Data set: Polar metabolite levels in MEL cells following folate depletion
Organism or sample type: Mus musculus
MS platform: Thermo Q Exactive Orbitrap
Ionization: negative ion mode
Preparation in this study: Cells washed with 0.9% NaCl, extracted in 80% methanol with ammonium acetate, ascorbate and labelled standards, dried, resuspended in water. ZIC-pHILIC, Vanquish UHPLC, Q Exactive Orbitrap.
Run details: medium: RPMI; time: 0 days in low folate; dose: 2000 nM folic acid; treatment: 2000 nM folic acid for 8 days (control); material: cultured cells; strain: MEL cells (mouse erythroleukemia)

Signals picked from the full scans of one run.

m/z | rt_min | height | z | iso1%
203.083 | 6.37 | 5.9e5 | 1 | 14
233.031 | 6.40 | 8.4e6 | 1 | 10
111.009 | 6.40 | 4.0e6 | - | -
177.041 | 6.40 | 9.9e5 | 1 | 9
101.025 | 6.40 | 6.3e5 | - | -
187.042 | 6.42 | 2.2e7 | 1 | 6
383.048 | 6.42 | 3.1e6 | - | -
100.986 | 6.42 | 7.6e5 | - | -
89.025 | 6.45 | 5.3e7 | - | -
154.058 | 6.45 | 1.4e6 | - | -
148.044 | 6.45 | 1.1e6 | - | -
128.036 | 6.59 | 1.6e6 | - | -
130.023 | 6.61 | 9.9e5 | - | -
111.009 | 6.64 | 2.6e6 | - | -
119.035 | 6.66 | 7.2e5 | - | -
94.981 | 6.78 | 1.3e6 | - | -
141.017 | 6.78 | 9.7e5 | - | -
100.986 | 6.78 | 5.7e5 | - | -
119.035 | 6.83 | 7.5e5 | - | -
132.982 | 6.83 | 5.8e5 | - | -
94.981 | 6.86 | 1.2e6 | - | -
141.017 | 6.91 | 1.4e6 | - | -
155.002 | 6.93 | 1.3e6 | - | -
119.035 | 6.93 | 8.3e5 | - | -
94.981 | 7.00 | 1.0e6 | - | -
132.982 | 7.04 | 5.9e5 | - | -
141.017 | 7.08 | 1.8e6 | 1 | 5
217.004 | 7.08 | 1.0e6 | 1 | 9
174.993 | 7.08 | 7.6e5 | - | -
128.036 | 7.16 | 3.1e7 | 1 | 6
320.063 | 7.16 | 3.6e6 | 1 | 11
302.053 | 7.16 | 1.7e6 | 1 | 15
338.074 | 7.16 | 9.4e5 | 1 | 11
119.035 | 7.16 | 8.9e5 | 1 | 7
116.072 | 7.16 | 6.4e5 | - | -
146.046 | 7.20 | 6.2e6 | 1 | 5
350.111 | 7.20 | 1.3e6 | 1 | 12
203.068 | 7.20 | 1.3e6 | - | -
192.034 | 7.20 | 1.0e6 | - | -
203.020 | 7.20 | 8.8e5 | - | -
155.010 | 7.20 | 8.0e5 | - | -
254.016 | 7.23 | 1.5e7 | 1 | 7
236.005 | 7.23 | 3.3e6 | 1 | 8
116.072 | 7.23 | 1.6e6 | 1 | 6
85.030 | 7.23 | 9.0e5 | - | -
122.086 | 7.27 | 2.7e6 | - | -
157.026 | 7.27 | 9.1e5 | - | -
94.981 | 7.35 | 6.3e6 | - | -
173.057 | 7.35 | 7.1e5 | - | -
101.025 | 7.35 | 5.7e5 | - | -
85.030 | 7.39 | 1.0e6 | - | -
130.023 | 7.39 | 9.4e5 | - | -
187.098 | 7.39 | 6.1e5 | 1 | 11
391.034 | 7.42 | 1.1e6 | 1 | 16
166.055 | 7.42 | 7.9e5 | - | -
114.056 | 7.46 | 3.0e7 | 1 | 5
191.020 | 7.46 | 2.3e7 | 1 | 6
129.020 | 7.46 | 1.9e7 | - | -
94.981 | 7.46 | 6.8e6 | - | -
120.070 | 7.46 | 1.4e6 | - | -
135.030 | 7.46 | 7.6e5 | - | -
294.994 | 7.46 | 7.0e5 | 1 | 4
87.009 | 7.50 | 7.1e5 | - | -
89.025 | 7.54 | 2.2e6 | - | -
166.055 | 7.58 | 8.4e5 | - | -
100.986 | 7.65 | 1.4e6 | - | -
99.009 | 7.65 | 1.2e6 | - | -
159.030 | 7.65 | 6.3e5 | - | -
94.981 | 7.69 | 7.9e6 | - | -
180.067 | 7.69 | 6.1e6 | 1 | 10
190.094 | 7.69 | 3.8e6 | - | -
105.020 | 7.69 | 6.2e5 | - | -
105.020 | 7.77 | 1.1e6 | - | -
130.015 | 7.81 | 7.0e5 | - | -
135.030 | 7.88 | 8.7e5 | - | -
403.557 | 7.96 | 2.2e6 | 2 | 26
254.698 | 7.96 | 1.5e6 | - | -
117.020 | 8.00 | 8.2e5 | - | -
808.125 | 8.00 | 7.6e5 | 1 | 32
172.958 | 8.15 | 6.0e5 | - | -
90.972 | 8.19 | 6.3e5 | - | -
383.048 | 8.23 | 2.8e6 | - | -
94.981 | 8.27 | 7.8e6 | - | -
287.053 | 8.31 | 2.1e6 | 1 | 10
165.020 | 8.35 | 6.1e5 | - | -
85.030 | 8.38 | 8.0e5 | - | -
245.044 | 8.46 | 1.6e7 | 1 | 7
211.002 | 8.46 | 1.7e6 | 1 | 5
98.967 | 8.50 | 3.0e6 | - | -
135.030 | 8.54 | 3.6e7 | 1 | 5
96.970 | 8.54 | 1.5e7 | - | -
165.041 | 8.54 | 1.0e7 | 1 | 6
327.058 | 8.54 | 4.2e6 | 1 | 10
279.054 | 8.54 | 3.8e6 | - | -
270.947 | 8.54 | 1.2e6 | - | -
272.945 | 8.54 | 1.1e6 | - | -
309.064 | 8.54 | 1.0e6 | - | -
278.057 | 8.54 | 9.2e5 | - | -
197.808 | 8.54 | 6.5e5 | - | -
357.069 | 8.54 | 6.1e5 | - | -
195.811 | 8.54 | 5.9e5 | - | -
173.010 | 8.58 | 2.2e7 | 1 | 6
111.009 | 8.58 | 4.4e6 | - | -
163.025 | 8.58 | 2.7e6 | - | -
335.044 | 8.58 | 2.2e6 | 1 | 11
85.030 | 8.58 | 1.6e6 | 1 | 6
132.868 | 8.58 | 1.5e6 | - | -
199.002 | 8.58 | 1.1e6 | - | -
103.004 | 8.58 | 5.9e5 | - | -
94.925 | 8.61 | 1.7e6 | - | -
128.036 | 8.61 | 1.5e6 | - | -
239.004 | 8.61 | 7.3e5 | - | -
330.920 | 8.61 | 6.5e5 | 1 | 14
105.020 | 8.65 | 1.1e6 | - | -
294.994 | 8.65 | 9.0e5 | - | -
146.867 | 8.69 | 9.5e5 | - | -
144.870 | 8.69 | 9.5e5 | - | -
89.025 | 8.73 | 3.0e6 | - | -
128.036 | 8.77 | 7.0e6 | - | -
92.928 | 8.77 | 2.4e6 | - | -
145.015 | 8.80 | 4.6e7 | 1 | 6
214.997 | 8.80 | 1.2e6 | - | -
115.004 | 8.80 | 1.1e6 | - | -
144.007 | 8.80 | 8.8e5 | - | -
286.913 | 8.80 | 8.2e5 | - | -
180.991 | 8.80 | 7.1e5 | - | -
96.970 | 8.84 | 2.7e7 | - | -
208.935 | 8.84 | 3.8e6 | - | -
308.100 | 8.84 | 2.7e6 | 1 | 12
210.932 | 8.84 | 1.3e6 | - | -
378.099 | 8.84 | 6.6e5 | - | -
439.150 | 8.84 | 6.6e5 | 1 | 20
128.036 | 8.88 | 9.7e6 | 1 | 6
118.051 | 8.88 | 5.4e6 | 1 | 5
111.009 | 8.88 | 4.0e6 | - | -
244.023 | 8.88 | 3.8e6 | 1 | 8
105.020 | 8.88 | 3.6e6 | 1 | 4
87.009 | 8.88 | 2.3e6 | - | -
123.062 | 8.88 | 2.0e6 | - | -
72.943 | 8.88 | 1.3e6 | - | -
112.986 | 8.88 | 1.2e6 | - | -
70.946 | 8.88 | 7.3e5 | - | -
212.003 | 8.88 | 5.7e5 | - | -
215.033 | 8.92 | 5.1e7 | 1 | 7
154.063 | 8.92 | 7.1e6 | 1 | 6
163.074 | 8.92 | 5.8e6 | - | -
166.028 | 8.92 | 4.5e6 | 1 | 6
130.015 | 8.92 | 1.4e6 | - | -
88.004 | 8.92 | 9.0e5 | - | -
226.997 | 8.95 | 2.0e8 | 1 | 7
292.073 | 8.95 | 3.5e7 | 1 | 8
208.986 | 8.95 | 2.5e7 | 1 | 7
142.999 | 8.95 | 2.0e7 | 1 | 5
98.967 | 8.95 | 1.2e7 | - | -
226.013 | 8.95 | 1.1e7 | 1 | 8
242.081 | 8.95 | 1.1e7 | 1 | 9
147.030 | 8.95 | 9.1e6 | 1 | 6
130.051 | 8.95 | 8.4e6 | - | -
99.009 | 8.95 | 7.6e6 | 1 | 5
112.988 | 8.95 | 3.5e6 | 1 | 3
117.020 | 8.95 | 2.2e6 | 1 | 7
206.031 | 8.95 | 2.1e6 | 1 | 7
85.030 | 8.95 | 1.7e6 | - | -
101.025 | 8.95 | 1.4e6 | - | -
245.008 | 8.95 | 1.3e6 | - | -
189.005 | 8.95 | 1.3e6 | - | -
161.010 | 8.95 | 1.0e6 | - | -
549.176 | 8.95 | 8.5e5 | 1 | 22
174.041 | 8.95 | 8.3e5 | - | -
664.121 | 8.95 | 5.7e5 | 1 | 24
175.025 | 8.99 | 9.6e6 | 1 | 5
195.052 | 8.99 | 1.3e6 | - | -
226.988 | 8.99 | 1.0e6 | - | -
71.014 | 8.99 | 7.6e5 | - | -
318.097 | 9.03 | 7.4e6 | 1 | 10
171.007 | 9.03 | 5.0e6 | 1 | 3
89.025 | 9.03 | 4.5e6 | - | -
197.023 | 9.03 | 7.7e5 | - | -
88.041 | 9.07 | 5.2e6 | 1 | 3
197.808 | 9.07 | 9.2e5 | - | -
256.096 | 9.07 | 8.6e5 | - | -
131.055 | 9.07 | 7.2e5 | - | -
195.811 | 9.07 | 6.5e5 | - | -
90.972 | 9.10 | 5.9e5 | - | -
383.048 | 9.14 | 3.2e6 | 1 | 13
379.070 | 9.14 | 9.1e5 | 1 | 13
179.057 | 9.14 | 8.9e5 | - | -
346.057 | 9.18 | 5.6e6 | 1 | 11
255.234 | 9.18 | 8.4e5 | 1 | 19
401.059 | 9.18 | 6.0e5 | - | -
381.033 | 9.18 | 5.9e5 | 1 | 18
662.106 | 9.26 | 8.3e6 | 1 | 25
540.055 | 9.26 | 3.6e6 | 1 | 16
294.030 | 9.26 | 2.8e6 | - | -
698.084 | 9.26 | 1.1e6 | 1 | 24
100.986 | 9.26 | 1.0e6 | - | -
165.020 | 9.26 | 9.1e5 | - | -
127.052 | 9.26 | 7.9e5 | - | -
84.009 | 9.26 | 6.2e5 | - | -
167.044 | 9.29 | 5.8e5 | - | -
